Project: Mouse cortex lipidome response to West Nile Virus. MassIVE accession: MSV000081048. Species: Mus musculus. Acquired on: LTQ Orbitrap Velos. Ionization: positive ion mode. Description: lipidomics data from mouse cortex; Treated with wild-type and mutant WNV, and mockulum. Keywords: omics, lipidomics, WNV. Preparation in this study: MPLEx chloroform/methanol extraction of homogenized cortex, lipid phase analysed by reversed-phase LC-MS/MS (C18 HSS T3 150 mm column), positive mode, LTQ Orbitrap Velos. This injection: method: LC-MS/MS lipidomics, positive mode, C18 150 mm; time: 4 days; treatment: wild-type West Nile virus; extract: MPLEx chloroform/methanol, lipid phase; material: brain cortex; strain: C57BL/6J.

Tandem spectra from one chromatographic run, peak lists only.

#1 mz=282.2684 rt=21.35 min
m/z 143.0159 22; 198.2499 25; 212.1168 33; 226.1355 20; 245.1136 35; 246.2045 36; 247.1755 439; 264.1783 101; 265.1815 999

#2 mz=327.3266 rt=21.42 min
m/z 71.0138 80; 105.0210 25; 117.1503 36; 136.9351 33; 149.1007 28; 159.1784 35; 163.1154 21; 167.1311 48; 174.9970 312; 195.1628 41; 197.0860 27; 211.2711 39; 216.0453 43; 219.1944 78; 221.0124 65; 229.0548 32; 239.2241 54; 250.9288 999; 252.1528 43; 253.2652 129; 255.1758 183; 263.2759 39; 266.0301 22; 267.2086 30; 269.3093 41; 271.1807 68; 272.2968 55; 281.1985 131; 282.2950 489; 285.0089 77; 291.2204 98; 293.1924 35; 299.3394 232; 309.2073 591; 310.2896 81; 315.8978 28

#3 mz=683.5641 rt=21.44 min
m/z 172.0933 100; 256.2189 42; 263.1815 43; 278.2409 67; 280.1790 132; 285.1930 40; 292.3117 58; 294.2189 107; 310.2155 64; 312.2216 51; 342.3168 58; 346.2548 51; 368.8053 43; 498.5235 40; 507.2950 42; 525.4694 43; 541.9670 45; 542.5757 80; 563.6233 80; 565.2312 51; 585.4655 147; 589.4993 71; 595.3306 51; 596.3510 326; 598.1539 171; 607.5372 79; 623.3139 85; 624.5130 164; 625.6121 999; 626.7114 64; 627.5477 40; 638.0978 186; 647.4515 183; 648.3229 44; 665.4681 214; 666.2787 175

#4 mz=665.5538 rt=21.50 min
m/z 184.2017 146; 191.1715 160; 294.3146 388; 296.2638 167; 337.3109 163; 352.2357 152; 353.1316 105; 386.1086 102; 393.2773 96; 436.3279 161; 437.3598 204; 465.2559 178; 494.5498 94; 501.2120 105; 506.6591 174; 524.3778 250; 529.3248 103; 536.5891 149; 545.0814 119; 562.1080 124; 567.4559 106; 571.5601 117; 580.2181 297; 589.5435 557; 591.4072 149; 607.5228 987; 609.3693 183; 618.6263 112; 619.2960 193; 620.5739 369; 622.3611 412; 628.3536 108; 629.7145 98; 647.4153 999; 648.7283 198; 656.2532 255

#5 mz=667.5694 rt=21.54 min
m/z 212.1367 248; 223.0754 108; 277.2106 138; 294.2621 446; 296.2775 675; 298.9785 122; 314.3528 106; 327.0806 118; 352.2809 127; 353.2861 118; 388.1605 188; 393.4033 149; 395.2546 127; 429.3221 226; 465.2646 140; 481.4171 244; 517.4683 293; 526.4707 300; 544.5125 153; 560.5005 99; 565.3090 130; 569.3571 326; 575.3182 134; 582.3887 272; 585.1252 103; 591.4962 865; 595.6326 101; 606.9266 259; 608.3527 256; 609.5334 999; 623.3951 192; 624.3929 325; 631.6302 136; 633.5299 125; 647.5028 192; 649.4844 343

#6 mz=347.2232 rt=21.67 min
m/z 157.0625 30; 159.1084 45; 162.8627 21; 170.2154 173; 204.1992 31; 206.1321 313; 207.0090 121; 208.1021 71; 263.2224 23; 264.1268 506; 265.1237 101; 297.2741 21; 317.2356 24; 329.2764 37; 330.3073 999; 331.2949 560

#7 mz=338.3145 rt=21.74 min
m/z 87.0423 27; 142.1685 22; 155.1685 29; 177.1653 43; 184.0769 45; 192.1177 25; 210.9736 28; 228.1209 28; 232.1200 33; 249.2918 36; 250.0138 27; 260.0681 31; 264.2460 53; 280.2760 35; 285.2007 66; 293.0941 62; 296.2925 55; 302.1069 42; 303.3156 420; 310.0924 29; 320.2845 167; 321.1971 999

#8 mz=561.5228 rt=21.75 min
m/z 195.0259 25; 198.1238 20; 213.0940 23; 221.1275 27; 235.0683 30; 247.1992 29; 264.2933 124; 265.2807 61; 280.2266 602; 281.2557 999; 282.2361 495; 282.8453 27; 331.3037 31; 341.4038 26; 363.1698 29; 365.2791 35; 367.1870 26; 371.2737 35; 393.3322 26; 427.2574 53; 434.2734 22; 445.2711 28; 455.1344 21; 459.2510 24; 471.0264 29; 479.8220 35; 487.2733 30; 501.4621 23; 503.2441 34; 516.3130 83; 526.5446 51; 529.3807 68; 543.4835 213; 544.4506 179; 552.9326 21

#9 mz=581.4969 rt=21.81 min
m/z 184.0700 99; 225.1905 98; 237.0564 129; 255.2061 109; 279.2818 163; 294.3596 117; 302.3069 369; 311.1931 109; 338.2652 94; 341.3945 196; 352.3377 105; 392.2585 118; 393.3785 273; 435.3470 128; 440.3443 834; 441.3411 403; 441.9729 110; 443.8805 98; 484.1699 138; 496.2361 287; 501.3629 171; 502.0827 111; 507.5066 244; 508.3803 149; 521.4422 155; 523.4018 225; 525.1778 487; 536.0867 162; 537.4470 270; 538.3857 256; 539.2842 115; 563.3828 999; 564.2947 424; 565.0845 225; 569.6080 211; 570.4553 215

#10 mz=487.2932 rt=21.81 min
m/z 145.9972 44; 146.9813 45; 176.9917 202; 177.9949 29; 195.0022 50; 341.3035 32; 426.2447 33; 443.2517 365; 444.2552 999; 487.2970 98

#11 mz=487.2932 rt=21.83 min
m/z 332.2967 34; 333.3073 31; 425.2270 45; 426.2064 95; 427.2926 22; 431.1819 117; 442.3051 26; 443.2355 737; 444.2609 999; 445.2715 30; 468.2087 33; 469.3315 84; 470.2319 65

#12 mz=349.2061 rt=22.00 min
m/z 170.0571 38; 206.0690 19; 207.1594 12; 208.0789 102; 265.2078 26; 266.1267 152; 293.2189 9; 331.2670 92; 332.2084 320; 349.2039 999

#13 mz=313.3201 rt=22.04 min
m/z 85.1192 409; 95.1188 324; 101.1289 86; 111.1069 142; 113.1257 208; 123.1144 120; 149.1049 326; 153.0456 179; 157.1010 116; 165.0833 79; 171.2029 110; 172.0156 147; 183.0690 877; 185.1631 94; 189.2085 120; 191.1414 60; 193.1679 164; 205.1151 176; 211.1880 310; 213.0751 352; 221.1818 109; 225.9813 132; 239.2338 707; 241.2365 293; 243.3070 351; 246.2542 314; 253.2491 373; 257.2332 432; 267.1859 972; 268.3011 199; 271.2252 236; 278.2523 125; 281.2930 169; 285.1285 122; 295.3549 999; 296.3198 372

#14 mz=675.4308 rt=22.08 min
m/z 316.2720 55; 320.2783 26; 349.2414 999; 386.8586 62; 392.1149 29; 499.3064 60; 509.4514 39; 518.2925 44; 524.0983 37; 548.2803 34; 563.3506 64; 589.2127 67; 592.1372 32; 595.1128 41; 619.2864 469; 632.7288 31; 649.3181 38; 658.6984 38; 659.4592 63

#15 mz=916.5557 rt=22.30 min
m/z 184.0733 28; 393.0847 67; 469.0957 32; 525.1827 208; 581.2405 999; 637.3014 304

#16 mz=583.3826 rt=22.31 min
m/z 147.1165 113; 148.1198 80; 239.0463 87; 240.0495 58; 241.0515 42; 295.1081 21; 296.1128 29; 337.0230 263; 338.0264 325; 339.0277 304; 393.0854 185; 394.0887 395; 395.0908 442; 415.0587 23; 469.1187 26; 470.1206 140; 471.1225 271; 525.1766 24; 526.1832 255; 527.1855 999

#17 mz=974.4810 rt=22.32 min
m/z 278.8667 142; 317.9625 493; 351.3920 465; 406.0558 485; 504.3280 442; 505.5380 236; 506.3488 601; 575.4899 290; 637.3898 637; 638.2982 963; 639.4719 311; 641.5027 342; 656.3610 310; 659.2657 947; 670.3981 565; 713.5535 619; 714.6866 460; 715.6737 303; 731.5956 286; 825.4037 235; 904.6133 999; 911.6390 589; 937.4420 254; 956.6599 270

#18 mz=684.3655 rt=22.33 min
m/z 278.1972 21; 398.4208 22; 456.8976 22; 469.0932 35; 494.1803 21; 525.1585 66; 526.1850 51; 527.1855 139; 548.3447 21; 582.2429 367; 583.2478 999; 603.2693 20; 628.3599 21; 638.2997 102; 639.3105 635

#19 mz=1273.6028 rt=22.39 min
m/z 525.2430 168; 581.3149 369; 637.3260 999

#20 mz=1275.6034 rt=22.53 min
m/z 469.3098 73; 470.2271 26; 525.1688 69; 526.1547 146; 527.3945 48; 581.2753 182; 582.3052 287; 583.2396 233; 637.2903 795; 638.3010 999; 639.3912 600

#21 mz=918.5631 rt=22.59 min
m/z 100.9356 61; 102.8980 50; 102.9014 53; 110.0502 60; 140.9491 69; 184.0724 216; 189.0860 60; 197.1096 52; 197.1171 50; 212.1063 62; 270.1615 70; 345.9410 59; 387.6981 57; 409.8894 69; 469.0954 128; 480.4587 64; 489.4175 67; 506.1801 70; 525.1604 127; 526.1837 227; 581.2408 360; 582.2441 999; 583.2476 651; 637.2930 104; 638.3058 294; 639.3115 163; 901.6925 78

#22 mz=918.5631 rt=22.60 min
m/z 283.2830 593; 523.5311 177; 559.1068 170; 632.3701 133; 639.3636 73; 776.3201 118; 802.5676 250; 831.6744 999; 868.6625 279; 872.5950 80; 876.3839 86; 877.0830 66; 879.3494 251; 890.4160 390; 900.7341 866; 901.6438 111

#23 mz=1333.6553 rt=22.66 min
m/z 459.4531 128; 605.5283 379; 696.8660 626; 697.4728 387; 698.0833 326; 903.6158 256; 916.8884 999; 1029.4088 139; 1073.5347 349; 1076.3000 401; 1177.7179 526; 1229.6354 290; 1277.8223 215; 1278.7594 498; 1296.7200 471; 1304.8885 357; 1308.1333 131; 1315.7532 555

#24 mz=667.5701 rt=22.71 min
m/z 184.0032 187; 186.0968 138; 200.0389 175; 261.1422 149; 276.2840 105; 277.1661 128; 278.1827 221; 279.1765 153; 280.2154 188; 286.1994 184; 294.2174 467; 295.2820 150; 296.1955 733; 312.1929 179; 314.3822 98; 354.2664 272; 355.3015 137; 364.3979 106; 370.3569 292; 438.4240 127; 461.3105 115; 547.3417 177; 569.5669 113; 588.4266 104; 591.5590 999; 607.3013 302; 609.5107 452; 612.2585 226; 615.4533 174; 623.4084 226; 625.1437 118; 637.4812 143; 649.5485 170; 650.3589 354; 658.9306 137; 659.5588 505

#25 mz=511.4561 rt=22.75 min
m/z 178.0636 95; 213.9698 117; 230.1478 999; 233.0521 173; 249.1574 116; 255.0414 126; 267.2802 166; 295.3588 278; 323.3953 112; 334.1930 52; 341.2346 629; 393.4771 150; 399.1753 72; 403.3680 332; 405.1212 39; 421.4109 89; 426.4594 341; 449.4471 305; 450.3718 205; 451.3517 325; 453.9695 76; 455.2923 497; 465.2897 245; 469.4512 167; 479.4406 165; 491.5945 233; 493.3509 751

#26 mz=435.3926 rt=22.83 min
m/z 154.0451 479; 171.1086 999; 322.8793 32; 400.3116 37; 417.3983 57; 418.3644 873

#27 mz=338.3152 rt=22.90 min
m/z 97.0869 45; 157.0779 139; 170.0855 224; 179.1469 119; 193.1792 47; 206.2041 85; 214.1862 56; 223.1654 118; 226.1732 61; 238.9458 81; 242.0432 59; 253.0466 42; 254.0845 96; 265.2513 91; 274.2421 156; 276.2782 83; 282.2058 233; 292.0880 61; 296.2327 223; 302.2607 142; 303.3623 495; 307.0858 62; 321.2872 999

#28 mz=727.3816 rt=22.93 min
m/z 184.0715 81; 218.2755 48; 225.1992 56; 240.1182 48; 270.7462 49; 304.2616 51; 310.9307 51; 313.1108 59; 369.1815 406; 371.6578 52; 408.2678 52; 435.0797 50; 488.2481 46; 510.3016 60; 516.7426 53; 550.3143 55; 557.2079 217; 591.9485 52; 613.2672 865; 669.3301 999; 695.9760 56

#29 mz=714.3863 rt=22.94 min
m/z 181.0258 37; 245.0933 26; 283.1091 46; 313.1197 115; 339.1718 20; 369.1821 539; 557.2061 313; 613.2685 999; 669.3311 994

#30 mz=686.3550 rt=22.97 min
m/z 184.0135 277; 219.1802 212; 247.8833 426; 276.1981 237; 328.9203 170; 364.0257 272; 381.0914 92; 386.1667 157; 401.4659 492; 409.1797 213; 420.1345 212; 430.0911 429; 431.1521 559; 443.2570 329; 527.4161 130; 531.4441 363; 535.2570 78; 576.4994 591; 588.5025 775; 604.4533 267; 612.4202 134; 613.2604 205; 625.4596 587; 627.2189 294; 641.9355 228; 650.2429 232; 662.8629 127; 668.4680 999; 669.5198 346; 678.9386 157

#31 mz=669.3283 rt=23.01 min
m/z 181.0254 235; 182.0291 34; 189.0304 37; 227.0460 29; 245.0930 77; 246.0968 36; 283.1085 113; 284.1122 62; 313.1191 289; 314.1223 180; 369.1814 712; 370.1846 725; 383.1975 22; 384.2003 24; 501.1422 23; 502.1457 36; 557.2051 228; 558.2079 519; 613.2671 242; 614.2709 999; 669.3289 50

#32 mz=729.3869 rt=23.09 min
m/z 308.1694 209; 309.3818 55; 367.1990 30; 389.0814 259; 390.1026 88; 411.3974 72; 431.8892 73; 446.1718 63; 492.3521 69; 511.2886 111; 544.7325 69; 546.8456 175; 587.6035 56; 599.3746 96; 604.1765 35; 606.5613 82; 608.9873 143; 612.6106 151; 613.7460 88; 623.4773 33; 625.4855 67; 626.1691 73; 627.2861 68; 630.5010 195; 631.6750 191; 637.4822 30; 644.4652 39; 669.3716 364; 670.3708 533; 671.5066 999; 686.4745 323; 692.4568 32; 700.4476 38; 710.7024 115; 711.5776 125; 712.2827 47

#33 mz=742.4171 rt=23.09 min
m/z 104.1066 94; 110.0593 78; 119.0463 52; 149.0807 46; 168.0817 55; 181.0251 319; 184.0727 999; 204.0559 85; 221.0829 136; 245.0912 93; 246.9754 53; 261.1593 97; 268.0460 59; 283.1073 104; 287.0958 76; 311.0264 43; 313.1183 408; 319.1094 91; 335.2292 51; 341.3009 108; 369.1811 990; 375.1703 499; 388.4349 52; 429.0547 49; 486.8403 50; 557.2052 561; 586.5458 56; 600.4225 119; 601.4413 49; 613.2673 793; 669.3304 262; 670.7217 51; 680.6711 52; 694.0198 48

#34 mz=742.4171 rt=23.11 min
m/z 165.0079 42; 185.0818 151; 303.2693 349; 304.3428 203; 321.1707 194; 322.1100 67; 385.0546 237; 402.1365 82; 432.0026 212; 450.4323 90; 465.1288 51; 506.5287 210; 537.2634 102; 600.4535 371; 619.3820 155; 625.3066 110; 643.8730 205; 656.4995 88; 669.4841 278; 670.3751 116; 681.3569 263; 682.4879 202; 683.6311 145; 684.3420 150; 698.3458 999; 699.5590 245; 706.5974 353; 707.4485 212; 709.6241 189; 715.5881 154; 723.6376 442; 724.3461 790

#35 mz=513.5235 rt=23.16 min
m/z 256.2394 518; 257.2309 999; 258.2290 502

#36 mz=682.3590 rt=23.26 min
m/z 219.9548 125; 265.0746 169; 284.0753 226; 339.0006 180; 340.6567 152; 344.1372 392; 360.1471 139; 392.2057 346; 396.2082 132; 406.1225 125; 423.3455 306; 427.1642 130; 447.3187 181; 450.3810 286; 456.2647 174; 465.3392 214; 499.5500 209; 518.2361 122; 541.4260 608; 559.5645 199; 568.5154 148; 579.3312 247; 584.5138 129; 585.4682 261; 595.0441 213; 603.1805 323; 622.4517 209; 623.2283 450; 625.3608 153; 640.4798 122; 651.3937 254; 663.4837 128; 664.3601 999; 665.4298 220; 666.5684 304; 673.5362 321

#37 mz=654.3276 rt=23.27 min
m/z 153.9507 133; 207.0304 192; 243.0163 239; 272.2953 162; 275.2561 270; 293.0860 98; 326.8908 140; 339.3203 107; 341.3869 924; 342.2575 456; 343.4112 97; 388.0181 410; 399.2043 84; 416.3010 277; 465.2336 999; 469.3476 222; 505.9346 69; 506.7846 135; 514.3792 173; 522.4587 106; 526.5405 256; 531.0663 293; 557.6063 160; 561.8571 268; 568.6053 386; 575.4278 95; 580.3611 160; 596.1075 197; 598.4645 513; 610.4857 152; 611.4573 206; 627.9023 142; 636.5574 564; 637.2285 199; 638.2737 167; 640.0446 138

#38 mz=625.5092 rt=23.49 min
m/z 213.1519 50; 217.0416 205; 237.2986 155; 279.2273 69; 280.1979 168; 314.3394 52; 315.3019 89; 331.3251 76; 339.3077 352; 340.1940 96; 345.1877 90; 358.1546 196; 369.3467 585; 370.3225 60; 379.3644 158; 383.2618 82; 447.4344 103; 467.6634 108; 469.5641 213; 483.3123 118; 484.4546 188; 495.4050 147; 497.4948 204; 505.4326 73; 507.4738 54; 515.4598 98; 527.4591 79; 545.4916 60; 565.5763 85; 571.6204 146; 579.2037 86; 581.3544 233; 582.4207 120; 583.5813 145; 607.3905 999; 608.4388 69

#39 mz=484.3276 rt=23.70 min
m/z 186.8512 21; 310.3088 39; 312.3181 53; 341.3039 270; 342.3071 215; 343.3103 999; 419.2440 20; 420.2069 22; 469.0716 21

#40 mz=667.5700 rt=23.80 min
m/z 187.1465 185; 213.9744 91; 242.2109 148; 251.2436 104; 259.2749 94; 263.1699 98; 277.2584 139; 278.1712 145; 294.2529 130; 296.3117 687; 329.2542 152; 357.1798 140; 367.1888 108; 369.3919 88; 389.2285 124; 411.0950 166; 427.1539 106; 440.1903 187; 461.4254 175; 477.2741 181; 479.2555 102; 481.3531 140; 507.4767 255; 518.0262 98; 526.3459 97; 527.4034 309; 561.4555 151; 565.4503 123; 591.6021 546; 607.2656 999; 609.5710 592; 631.5850 150; 635.3760 133; 647.2119 113; 649.5252 329; 650.3953 372
